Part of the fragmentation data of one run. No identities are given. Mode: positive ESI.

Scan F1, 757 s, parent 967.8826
384.325	10%;
386.339	20%;
401.353	16%;
403.363	14%;
667.609	100%;
949.850	13%;
949.894	6%;
967.874	83%

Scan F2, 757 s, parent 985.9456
384.328	10%;
385.329	7%;
386.341	12%;
387.349	6%;
401.354	10%;
402.356	8%;
403.371	11%;
404.371	6%;
666.595	6%;
667.608	36%;
668.614	72%;
950.861	21%;
967.865	4%;
968.880	100%

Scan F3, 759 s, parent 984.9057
384.326	12%;
386.342	12%;
401.353	15%;
403.368	12%;
665.596	9%;
666.596	16%;
667.611	91%;
949.862	19%;
966.862	4%;
967.878	100%

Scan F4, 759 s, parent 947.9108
381.393	6%;
383.400	5%;
645.617	3%;
647.644	72%;
929.908	12%;
947.911	100%

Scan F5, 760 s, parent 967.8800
384.325	13%;
386.341	19%;
401.351	14%;
403.368	17%;
667.612	100%;
949.868	17%;
967.879	79%

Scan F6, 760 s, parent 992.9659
381.382	5%;
647.643	59%;
929.902	8%;
947.912	100%

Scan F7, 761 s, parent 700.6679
355.300	4%;
384.326	43%;
386.340	4%;
401.352	32%;
664.586	6%;
665.597	100%;
683.612	31%

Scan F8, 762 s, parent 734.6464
173.079	8%;
327.311	8%;
384.328	35%;
385.330	20%;
386.331	22%;
401.352	12%;
402.358	10%;
663.601	17%;
667.579	16%;
667.601	11%;
675.653	11%;
681.594	87%;
685.591	20%;
699.604	34%;
703.602	8%;
703.630	11%;
717.326	14%;
717.480	8%;
717.538	11%;
717.612	100%;
718.333	21%;
734.656	8%

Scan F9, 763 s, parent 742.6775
366.359	7%;
382.386	20%;
384.321	39%;
386.345	31%;
400.358	11%;
401.341	11%;
401.361	24%;
403.357	7%;
403.372	7%;
645.629	9%;
646.654	12%;
647.637	65%;
661.615	9%;
665.573	19%;
665.596	25%;
665.617	15%;
682.666	13%;
683.585	16%;
683.620	28%;
683.655	100%;
683.698	13%;
697.670	27%

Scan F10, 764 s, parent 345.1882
83.050	21%;
111.042	24%;
155.067	43%;
173.074	8%;
299.174	100%

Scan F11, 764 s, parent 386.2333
74.098	100%;
87.043	36%;
119.060	42%

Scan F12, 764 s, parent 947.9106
364.359	5%;
381.385	6%;
383.397	8%;
647.645	100%;
929.898	18%;
947.907	99%

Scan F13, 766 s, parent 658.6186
105.069	17%;
356.301	10%;
358.311	62%;
359.310	6%;
359.322	24%;
375.334	8%;
375.351	12%;
376.344	10%;
384.323	33%;
385.331	36%;
386.347	53%;
386.367	6%;
401.361	4%;
402.354	20%;
403.370	7%;
640.591	100%;
640.608	28%;
641.566	12%;
641.600	65%

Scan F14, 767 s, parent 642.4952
106.074	7%;
147.081	7%;
163.073	9%;
195.036	20%;
196.040	4%;
207.160	13%;
255.232	19%;
276.224	14%;
276.237	11%;
318.277	23%;
330.174	18%;
356.227	8%;
358.305	21%;
360.326	72%;
375.337	11%;
387.356	11%;
544.502	10%;
557.223	24%;
557.257	7%;
563.455	100%;
624.476	11%

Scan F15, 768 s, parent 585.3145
107.049	7%;
116.968	15%;
134.978	4%;
147.076	9%;
195.036	100%

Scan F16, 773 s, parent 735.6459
385.324	20%;
395.185	14%;
563.496	33%;
664.576	27%;
682.598	100%;
700.588	51%;
700.610	18%;
718.354	28%;
718.599	82%;
718.628	28%;
718.648	35%;
719.339	5%

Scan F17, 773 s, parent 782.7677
102.129	28%;
381.378	14%;
522.529	7%;
523.466	13%;
645.610	15%;
645.635	12%;
645.661	9%;
646.648	15%;
647.626	18%;
647.656	8%;
663.639	29%;
664.629	8%;
665.577	8%;
681.626	14%;
681.652	30%;
681.679	10%;
682.645	9%;
683.619	23%;
683.662	31%;
724.610	100%;
735.624	23%;
782.774	33%

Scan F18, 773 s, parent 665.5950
100.113	6%;
364.358	5%;
366.373	5%;
381.383	21%;
383.399	21%;
384.328	7%;
401.353	4%;
647.644	100%;
665.595	7%

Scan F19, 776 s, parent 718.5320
355.299	5%;
384.326	43%;
401.353	35%;
665.596	100%;
683.607	21%;
701.617	45%

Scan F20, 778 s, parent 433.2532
60.083	100%;
61.088	25%;
71.085	4%;
74.097	34%;
91.058	19%;
105.072	8%;
119.091	5%;
120.091	22%;
133.067	83%;
145.075	24%;
147.078	9%;
181.084	7%;
195.034	21%;
346.302	70%;
433.248	31%

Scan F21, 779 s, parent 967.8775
384.326	22%;
401.352	27%;
665.596	99%;
667.609	12%;
683.608	10%;
949.869	17%;
967.872	100%

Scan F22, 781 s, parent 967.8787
384.326	23%;
401.351	29%;
665.595	100%;
667.611	7%;
683.605	16%;
949.860	22%;
967.877	93%

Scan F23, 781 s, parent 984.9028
384.326	20%;
401.353	24%;
665.597	89%;
666.601	14%;
667.612	6%;
683.602	14%;
949.859	17%;
967.878	100%

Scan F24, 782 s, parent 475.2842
100.118	9%;
103.130	18%;
121.064	5%;
130.122	13%;
332.290	16%;
332.307	24%;
335.124	24%;
353.166	25%;
429.283	100%

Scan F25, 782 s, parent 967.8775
384.327	24%;
401.354	30%;
665.598	100%;
667.616	7%;
683.607	15%;
949.867	18%;
967.881	96%

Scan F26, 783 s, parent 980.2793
147.062	2%;
207.031	3%;
221.084	10%;
281.051	17%;
282.053	1%;
326.959	2%;
341.015	7%;
355.068	14%;
355.303	1%;
367.305	2%;
384.327	19%;
386.324	1%;
386.344	1%;
401.353	15%;
415.034	3%;
415.060	2%;
429.090	22%;
503.106	18%;
665.596	29%;
963.245	3%;
963.275	2%;
980.280	100%

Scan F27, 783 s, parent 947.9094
381.383	9%;
645.628	65%;
647.646	9%;
663.635	10%;
929.898	11%;
947.912	100%

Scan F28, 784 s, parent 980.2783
73.048	1%;
147.066	2%;
207.031	4%;
221.085	9%;
267.003	1%;
281.052	20%;
295.102	3%;
326.971	1%;
341.018	9%;
355.071	17%;
369.120	2%;
415.038	5%;
429.088	21%;
445.124	1%;
475.000	1%;
503.110	17%;
963.273	1%;
980.276	100%

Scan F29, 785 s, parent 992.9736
381.377	4%;
645.623	64%;
647.625	12%;
663.620	8%;
663.644	9%;
929.896	6%;
929.922	11%;
947.852	6%;
947.910	100%;
992.977	6%

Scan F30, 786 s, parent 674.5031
358.308	56%;
375.339	26%;
384.300	7%;
384.327	30%;
401.367	11%;
639.583	100%;
657.491	5%;
657.577	21%

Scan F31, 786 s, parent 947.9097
381.384	10%;
645.630	77%;
647.646	3%;
663.636	15%;
929.898	16%;
947.916	100%

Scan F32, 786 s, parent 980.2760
73.047	2%;
147.064	3%;
207.033	3%;
221.085	10%;
267.003	2%;
281.051	22%;
295.104	6%;
326.942	1%;
341.024	13%;
355.068	14%;
364.353	2%;
381.374	3%;
381.392	3%;
415.040	5%;
429.086	18%;
503.109	19%;
645.612	13%;
645.641	17%;
647.635	1%;
947.878	2%;
947.896	2%;
980.276	100%

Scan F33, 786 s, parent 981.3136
147.067	21%;
207.034	22%;
221.084	54%;
222.085	21%;
267.001	20%;
267.993	8%;
281.050	100%;
282.054	33%;
326.969	11%;
341.015	54%;
342.017	29%;
355.072	77%;
356.069	46%;
369.120	24%;
370.128	8%;
416.035	8%;
429.092	86%;
430.091	98%;
476.000	7%;
503.118	58%;
504.106	34%;
663.599	9%

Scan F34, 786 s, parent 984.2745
281.051	6%;
282.048	6%;
355.070	8%;
356.070	5%;
357.068	6%;
384.323	27%;
401.351	27%;
402.356	9%;
430.088	5%;
431.093	7%;
432.084	5%;
504.117	5%;
665.594	100%;
666.595	30%;
667.617	11%;
683.593	7%;
683.618	5%;
948.827	9%;
949.861	18%;
966.855	9%;
966.910	5%;
967.874	98%

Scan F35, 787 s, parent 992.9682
381.384	5%;
645.624	42%;
663.636	8%;
929.903	10%;
947.898	100%;
992.966	5%

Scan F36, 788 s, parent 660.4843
89.059	13%;
95.085	3%;
133.088	7%;
643.464	53%;
643.593	53%;
660.487	100%

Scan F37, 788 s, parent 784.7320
100.111	13%;
122.091	5%;
384.328	16%;
386.338	32%;
401.338	9%;
401.364	6%;
403.369	26%;
667.619	100%;
685.586	6%;
685.614	10%;
685.635	44%;
724.603	26%;
724.627	6%

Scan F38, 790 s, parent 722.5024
133.087	7%;
366.375	7%;
381.388	6%;
383.399	11%;
402.358	6%;
411.434	9%;
495.269	6%;
551.325	11%;
607.394	12%;
637.422	5%;
645.622	10%;
645.641	7%;
645.668	7%;
649.657	18%;
663.420	6%;
663.637	21%;
669.611	15%;
677.688	75%;
705.465	12%;
705.495	13%;
705.624	16%;
722.511	100%

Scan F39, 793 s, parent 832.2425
73.048	2%;
136.111	3%;
147.066	4%;
207.036	4%;
221.085	14%;
223.065	2%;
266.997	9%;
281.051	29%;
341.020	12%;
355.071	56%;
369.119	2%;
369.138	2%;
415.036	6%;
429.088	8%;
475.001	3%;
503.101	9%;
572.517	4%;
638.639	3%;
665.595	9%;
701.634	5%;
832.239	100%

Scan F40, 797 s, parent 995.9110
355.303	4%;
384.331	13%;
401.344	5%;
401.357	9%;
414.374	12%;
431.393	6%;
431.408	6%;
667.608	10%;
695.641	100%;
950.906	7%;
977.893	12%;
977.928	13%;
995.913	89%

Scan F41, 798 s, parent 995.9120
384.324	10%;
401.347	9%;
414.376	20%;
431.398	9%;
667.604	4%;
695.641	100%;
977.895	13%;
995.906	68%

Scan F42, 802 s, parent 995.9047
384.321	16%;
401.353	21%;
414.373	15%;
431.401	13%;
695.641	83%;
977.902	20%;
995.915	100%

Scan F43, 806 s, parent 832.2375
73.050	4%;
147.065	5%;
207.032	7%;
221.083	15%;
267.007	4%;
267.015	4%;
281.052	23%;
341.021	16%;
355.069	87%;
369.112	4%;
400.998	5%;
415.032	13%;
429.092	22%;
503.101	9%;
619.615	6%;
638.652	6%;
832.237	100%

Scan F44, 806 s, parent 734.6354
345.153	14%;
382.312	11%;
384.320	33%;
385.324	9%;
386.328	12%;
395.179	11%;
399.331	11%;
401.350	22%;
402.358	30%;
417.337	21%;
417.357	10%;
605.544	14%;
663.585	61%;
667.575	27%;
667.604	21%;
681.594	100%;
699.599	57%;
703.633	28%;
717.329	13%;
717.507	15%;
717.597	33%;
717.635	66%

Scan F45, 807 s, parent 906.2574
147.069	4%;
173.079	4%;
221.082	5%;
281.052	10%;
341.022	28%;
355.068	40%;
415.022	2%;
429.085	39%;
503.084	3%;
517.220	3%;
703.618	4%;
708.612	6%;
723.590	18%;
724.596	52%;
821.331	4%;
889.424	5%;
906.256	100%

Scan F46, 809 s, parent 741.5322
364.358	5%;
381.384	13%;
382.387	18%;
494.492	27%;
512.500	18%;
552.506	9%;
645.627	9%;
646.627	100%;
664.640	31%;
681.650	10%;
682.650	86%

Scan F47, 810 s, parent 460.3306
74.098	9%;
88.072	15%;
213.105	24%;
255.147	73%;
297.187	37%;
297.201	35%;
339.238	91%;
381.261	5%;
381.289	100%;
460.335	20%

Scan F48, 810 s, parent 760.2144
384.328	35%;
401.353	30%;
665.598	100%;
683.605	24%;
701.617	63%

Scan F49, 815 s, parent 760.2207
384.326	31%;
401.353	27%;
665.595	100%;
683.605	23%;
701.615	54%

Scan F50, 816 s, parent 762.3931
173.080	4%;
373.188	6%;
384.324	13%;
385.326	22%;
386.335	8%;
390.216	5%;
401.353	10%;
402.354	19%;
403.351	7%;
663.580	5%;
665.604	7%;
666.600	28%;
667.603	100%;
681.577	6%;
684.607	11%;
685.610	26%;
702.627	11%;
703.619	56%;
704.631	7%;
717.599	7%;
745.365	33%;
762.384	25%

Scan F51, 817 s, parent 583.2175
80.049	4%;
85.104	5%;
116.968	32%;
119.048	8%;
147.080	9%;
164.081	13%;
195.036	61%;
282.280	17%;
353.128	5%;
353.147	14%;
367.150	10%;
395.200	5%;
413.189	78%;
443.204	24%;
498.168	42%;
498.199	100%;
515.214	40%

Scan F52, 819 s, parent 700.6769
355.303	5%;
384.326	42%;
386.340	4%;
401.350	37%;
664.581	6%;
665.595	100%;
683.602	24%

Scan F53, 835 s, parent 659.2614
106.075	2%;
122.099	1%;
358.313	4%;
359.293	1%;
359.313	8%;
360.317	3%;
377.333	2%;
384.322	1%;
385.328	3%;
386.325	2%;
386.340	1%;
387.338	4%;
387.354	1%;
403.369	2%;
516.212	1%;
529.198	3%;
591.238	5%;
602.232	7%;
641.552	3%;
641.592	12%;
642.609	9%;
659.259	100%

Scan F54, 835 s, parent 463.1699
134.058	24%;
147.074	17%;
207.043	10%;
342.019	19%;
395.167	83%;
395.183	100%

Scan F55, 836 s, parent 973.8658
689.591	6%;
708.580	11%;
708.607	45%;
723.586	5%;
973.863	100%

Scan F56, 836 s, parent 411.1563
72.082	5%;
80.054	10%;
80.949	2%;
133.091	8%;
217.017	16%;
240.167	3%;
353.136	21%;
353.150	14%;
411.153	100%

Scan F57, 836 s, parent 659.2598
359.321	5%;
375.342	5%;
376.351	4%;
386.339	4%;
387.346	5%;
529.196	1%;
602.212	2%;
641.590	11%;
642.577	3%;
642.608	15%;
659.263	100%

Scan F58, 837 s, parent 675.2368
358.310	12%;
359.314	18%;
376.348	22%;
384.334	9%;
385.327	34%;
401.348	25%;
402.351	19%;
640.580	100%;
658.493	16%;
658.572	4%;
658.593	33%;
659.259	4%;
659.602	8%;
675.239	83%

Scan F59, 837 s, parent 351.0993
351.094	33%;
351.110	100%;
351.195	22%;
351.252	11%

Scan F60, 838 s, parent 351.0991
134.061	100%

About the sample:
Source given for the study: unidentified soil organisms
MS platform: TripleTOF 5600
Method: positive mode, TripleTOF 5600
Material: soil
Dataset: Nitrogen deposition soil samples
